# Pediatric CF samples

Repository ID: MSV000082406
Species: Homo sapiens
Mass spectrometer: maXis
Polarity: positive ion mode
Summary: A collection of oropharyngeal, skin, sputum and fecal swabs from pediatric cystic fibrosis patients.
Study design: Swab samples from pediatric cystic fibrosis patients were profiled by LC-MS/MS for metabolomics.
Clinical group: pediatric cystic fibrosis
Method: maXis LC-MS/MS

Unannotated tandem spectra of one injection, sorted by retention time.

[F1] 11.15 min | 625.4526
```
Mz 117.091, rel 999
Mz 157.121, rel 332
Mz 175.133, rel 585
Mz 233.174, rel 406
Mz 291.216, rel 303
Mz 389.252, rel 302
Mz 447.292, rel 471
Mz 467.307, rel 228
Mz 503.314, rel 287
Mz 505.333, rel 493
Mz 563.375, rel 415
Mz 621.416, rel 502
Mz 623.458, rel 311
Mz 623.523, rel 664
```

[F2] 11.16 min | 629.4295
```
Mz 175.132, rel 94
Mz 186.121, rel 77
Mz 233.174, rel 107
Mz 283.262, rel 999
Mz 284.263, rel 82
Mz 291.218, rel 112
Mz 313.197, rel 101
Mz 389.248, rel 160
Mz 409.262, rel 143
Mz 447.287, rel 178
Mz 505.333, rel 156
Mz 621.426, rel 156
Mz 627.451, rel 85
Mz 629.429, rel 302
```

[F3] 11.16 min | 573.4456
```
Mz 233.079, rel 81
Mz 261.108, rel 198
Mz 261.145, rel 999
Mz 262.150, rel 235
Mz 265.246, rel 74
Mz 337.099, rel 256
Mz 338.107, rel 108
Mz 365.134, rel 109
Mz 370.952, rel 76
Mz 411.358, rel 300
Mz 412.360, rel 127
Mz 571.387, rel 92
Mz 571.440, rel 78
Mz 573.444, rel 564
```

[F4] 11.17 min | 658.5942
```
Mz 177.112, rel 56
Mz 285.260, rel 55
Mz 309.275, rel 999
Mz 310.281, rel 430
Mz 311.292, rel 240
Mz 345.245, rel 66
Mz 346.235, rel 63
Mz 361.198, rel 66
Mz 365.132, rel 51
Mz 401.232, rel 56
Mz 403.240, rel 96
Mz 655.480, rel 54
Mz 655.519, rel 78
Mz 656.509, rel 52
```

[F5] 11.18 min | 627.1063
```
Mz 117.091, rel 846
Mz 175.132, rel 798
Mz 233.173, rel 545
Mz 291.217, rel 475
Mz 313.197, rel 378
Mz 389.251, rel 854
Mz 429.283, rel 357
Mz 447.293, rel 999
Mz 448.295, rel 442
Mz 505.335, rel 660
Mz 563.376, rel 754
Mz 564.377, rel 506
Mz 621.419, rel 483
Mz 622.423, rel 405
```

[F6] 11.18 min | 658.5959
```
Mz 133.084, rel 73
Mz 177.077, rel 44
Mz 272.257, rel 40
Mz 283.264, rel 47
Mz 309.281, rel 999
Mz 310.279, rel 231
Mz 311.296, rel 159
Mz 312.303, rel 48
Mz 375.211, rel 54
Mz 403.246, rel 43
Mz 638.594, rel 47
Mz 639.599, rel 50
Mz 655.490, rel 97
Mz 655.538, rel 54
```

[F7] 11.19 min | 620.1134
```
Mz 117.091, rel 233
Mz 175.132, rel 270
Mz 233.176, rel 238
Mz 283.262, rel 999
Mz 284.266, rel 314
Mz 291.218, rel 150
Mz 311.291, rel 138
Mz 337.105, rel 142
Mz 389.245, rel 201
Mz 395.365, rel 186
Mz 425.313, rel 137
Mz 447.294, rel 146
Mz 617.452, rel 306
Mz 617.496, rel 232
```

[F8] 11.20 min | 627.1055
```
Mz 117.093, rel 606
Mz 157.122, rel 477
Mz 175.133, rel 888
Mz 186.123, rel 314
Mz 233.173, rel 763
Mz 291.213, rel 335
Mz 313.196, rel 508
Mz 389.250, rel 999
Mz 438.285, rel 441
Mz 447.292, rel 892
Mz 467.309, rel 397
Mz 505.334, rel 633
Mz 563.372, rel 692
Mz 621.418, rel 625
```

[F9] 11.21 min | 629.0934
```
Mz 117.093, rel 291
Mz 175.132, rel 292
Mz 233.171, rel 322
Mz 283.263, rel 999
Mz 380.242, rel 184
Mz 389.254, rel 386
Mz 409.266, rel 232
Mz 438.289, rel 168
Mz 447.290, rel 592
Mz 467.305, rel 166
Mz 505.334, rel 321
Mz 563.378, rel 299
Mz 621.416, rel 301
Mz 629.091, rel 883
```

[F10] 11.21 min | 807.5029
```
Mz 283.260, rel 60
Mz 337.103, rel 314
Mz 338.110, rel 60
Mz 381.262, rel 55
Mz 493.385, rel 999
Mz 494.390, rel 325
Mz 495.390, rel 79
```

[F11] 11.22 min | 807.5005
```
Mz 283.263, rel 36
Mz 337.103, rel 280
Mz 338.110, rel 69
Mz 381.262, rel 33
Mz 493.385, rel 999
Mz 494.389, rel 254
Mz 495.391, rel 37
```

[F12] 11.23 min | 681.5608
```
Mz 149.094, rel 14
Mz 283.263, rel 36
Mz 284.265, rel 45
Mz 285.268, rel 17
Mz 337.103, rel 221
Mz 338.105, rel 70
Mz 339.112, rel 30
Mz 365.134, rel 605
Mz 366.138, rel 167
Mz 367.137, rel 26
Mz 401.228, rel 20
Mz 678.544, rel 22
Mz 679.546, rel 150
Mz 681.563, rel 999
```

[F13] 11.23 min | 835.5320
```
Mz 239.153, rel 22
Mz 309.281, rel 98
Mz 365.135, rel 776
Mz 366.141, rel 153
Mz 367.146, rel 25
Mz 493.385, rel 999
Mz 494.389, rel 303
Mz 495.394, rel 69
Mz 550.417, rel 22
Mz 563.382, rel 20
Mz 832.677, rel 21
Mz 833.691, rel 38
```

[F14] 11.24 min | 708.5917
```
Mz 133.091, rel 31
Mz 195.101, rel 30
Mz 227.200, rel 564
Mz 228.206, rel 94
Mz 233.169, rel 42
Mz 311.289, rel 58
Mz 337.102, rel 40
Mz 365.134, rel 999
Mz 366.138, rel 152
Mz 367.143, rel 76
Mz 474.302, rel 29
Mz 705.475, rel 30
Mz 706.557, rel 31
Mz 708.587, rel 325
```

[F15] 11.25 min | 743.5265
```
Mz 117.089, rel 179
Mz 175.131, rel 393
Mz 233.177, rel 271
Mz 309.278, rel 999
Mz 389.251, rel 133
Mz 397.385, rel 170
Mz 409.253, rel 126
Mz 421.362, rel 141
Mz 505.335, rel 262
Mz 506.330, rel 144
Mz 563.379, rel 172
Mz 737.522, rel 149
Mz 739.592, rel 133
Mz 741.556, rel 641
```

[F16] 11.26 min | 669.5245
```
Mz 109.063, rel 79
Mz 283.264, rel 330
Mz 311.293, rel 238
Mz 323.263, rel 108
Mz 365.129, rel 184
Mz 383.220, rel 124
Mz 385.201, rel 110
Mz 385.235, rel 117
Mz 387.256, rel 91
Mz 599.460, rel 137
Mz 665.562, rel 107
Mz 666.560, rel 112
Mz 667.541, rel 134
Mz 669.525, rel 999
```

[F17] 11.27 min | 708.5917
```
Mz 227.199, rel 989
Mz 228.205, rel 184
Mz 267.162, rel 40
Mz 283.259, rel 31
Mz 310.280, rel 29
Mz 311.295, rel 109
Mz 312.290, rel 59
Mz 365.134, rel 999
Mz 366.135, rel 205
Mz 367.146, rel 50
Mz 398.386, rel 28
Mz 705.547, rel 33
Mz 706.512, rel 38
Mz 708.581, rel 445
```

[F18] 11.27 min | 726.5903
```
Mz 142.090, rel 79
Mz 163.112, rel 45
Mz 250.258, rel 46
Mz 262.251, rel 230
Mz 263.252, rel 63
Mz 284.264, rel 65
Mz 380.354, rel 43
Mz 381.372, rel 42
Mz 547.531, rel 50
Mz 659.464, rel 45
Mz 723.504, rel 54
Mz 723.578, rel 140
Mz 724.587, rel 158
Mz 726.592, rel 999
```

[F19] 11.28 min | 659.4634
```
Mz 125.093, rel 70
Mz 135.120, rel 73
Mz 177.116, rel 71
Mz 227.200, rel 75
Mz 231.071, rel 62
Mz 309.277, rel 943
Mz 310.277, rel 238
Mz 311.293, rel 268
Mz 312.294, rel 96
Mz 345.205, rel 115
Mz 599.457, rel 61
Mz 656.506, rel 57
Mz 657.489, rel 168
Mz 659.468, rel 999
```

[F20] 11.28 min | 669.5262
```
Mz 283.263, rel 417
Mz 309.274, rel 120
Mz 311.293, rel 412
Mz 323.259, rel 122
Mz 325.201, rel 254
Mz 359.255, rel 123
Mz 365.137, rel 315
Mz 383.222, rel 186
Mz 387.250, rel 134
Mz 599.469, rel 146
Mz 666.564, rel 140
Mz 667.499, rel 225
Mz 667.553, rel 131
Mz 669.526, rel 999
```

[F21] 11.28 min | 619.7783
```
Mz 117.090, rel 141
Mz 150.065, rel 147
Mz 175.133, rel 288
Mz 227.163, rel 145
Mz 227.199, rel 999
Mz 233.174, rel 268
Mz 255.230, rel 286
Mz 283.262, rel 870
Mz 284.262, rel 356
Mz 307.189, rel 205
Mz 380.245, rel 158
Mz 439.306, rel 188
Mz 616.453, rel 139
Mz 617.494, rel 138
```

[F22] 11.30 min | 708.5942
```
Mz 227.200, rel 999
Mz 228.204, rel 159
Mz 271.218, rel 30
Mz 280.255, rel 40
Mz 283.268, rel 46
Mz 311.291, rel 47
Mz 365.133, rel 883
Mz 365.220, rel 36
Mz 366.139, rel 200
Mz 367.134, rel 38
Mz 692.653, rel 41
Mz 705.551, rel 34
Mz 706.539, rel 35
Mz 708.584, rel 343
```

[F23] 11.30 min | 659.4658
```
Mz 83.086, rel 42
Mz 107.067, rel 49
Mz 135.119, rel 45
Mz 227.196, rel 50
Mz 229.194, rel 61
Mz 307.263, rel 56
Mz 309.276, rel 749
Mz 310.284, rel 216
Mz 311.292, rel 189
Mz 312.300, rel 70
Mz 319.188, rel 50
Mz 657.465, rel 90
Mz 657.514, rel 68
Mz 659.466, rel 999
```

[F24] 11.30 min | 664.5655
```
Mz 133.103, rel 63
Mz 203.072, rel 46
Mz 227.200, rel 999
Mz 228.201, rel 203
Mz 229.203, rel 52
Mz 311.295, rel 173
Mz 312.307, rel 68
Mz 337.102, rel 52
Mz 365.139, rel 86
Mz 383.218, rel 96
Mz 403.246, rel 43
Mz 509.405, rel 46
Mz 599.467, rel 77
Mz 661.457, rel 86
```

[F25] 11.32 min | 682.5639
```
Mz 209.118, rel 39
Mz 223.132, rel 33
Mz 279.161, rel 36
Mz 284.261, rel 34
Mz 337.102, rel 430
Mz 338.105, rel 200
Mz 339.111, rel 57
Mz 365.134, rel 999
Mz 366.137, rel 386
Mz 367.145, rel 45
Mz 401.225, rel 145
Mz 679.547, rel 137
Mz 680.551, rel 144
Mz 682.564, rel 747
```

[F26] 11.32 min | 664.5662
```
Mz 133.097, rel 51
Mz 226.950, rel 56
Mz 227.199, rel 999
Mz 228.203, rel 144
Mz 229.205, rel 69
Mz 255.233, rel 49
Mz 283.260, rel 74
Mz 311.290, rel 166
Mz 312.297, rel 136
Mz 474.311, rel 44
Mz 661.471, rel 61
Mz 661.537, rel 66
Mz 662.485, rel 57
Mz 664.566, rel 449
```

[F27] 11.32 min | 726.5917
```
Mz 123.076, rel 41
Mz 247.206, rel 35
Mz 262.255, rel 98
Mz 283.261, rel 68
Mz 284.262, rel 81
Mz 331.192, rel 40
Mz 359.219, rel 35
Mz 403.208, rel 40
Mz 413.343, rel 35
Mz 441.319, rel 36
Mz 461.228, rel 35
Mz 723.563, rel 95
Mz 724.576, rel 144
Mz 726.589, rel 999
```

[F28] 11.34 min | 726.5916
```
Mz 125.137, rel 33
Mz 194.061, rel 33
Mz 262.248, rel 70
Mz 273.181, rel 34
Mz 284.262, rel 40
Mz 285.213, rel 38
Mz 285.282, rel 48
Mz 528.517, rel 36
Mz 723.567, rel 113
Mz 724.394, rel 40
Mz 724.517, rel 54
Mz 724.578, rel 47
Mz 724.620, rel 42
Mz 726.588, rel 999
```

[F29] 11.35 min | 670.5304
```
Mz 94.076, rel 71
Mz 121.103, rel 74
Mz 283.259, rel 121
Mz 309.277, rel 154
Mz 311.297, rel 112
Mz 323.255, rel 252
Mz 325.203, rel 77
Mz 365.137, rel 266
Mz 667.489, rel 194
Mz 667.560, rel 207
Mz 668.483, rel 86
Mz 668.538, rel 115
Mz 668.605, rel 215
Mz 670.529, rel 999
```

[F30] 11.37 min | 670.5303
```
Mz 115.083, rel 75
Mz 283.263, rel 289
Mz 307.258, rel 79
Mz 311.290, rel 408
Mz 312.301, rel 95
Mz 323.260, rel 74
Mz 325.203, rel 105
Mz 365.133, rel 187
Mz 667.495, rel 101
Mz 667.536, rel 126
Mz 668.495, rel 136
Mz 668.536, rel 77
Mz 668.619, rel 82
Mz 670.528, rel 999
```
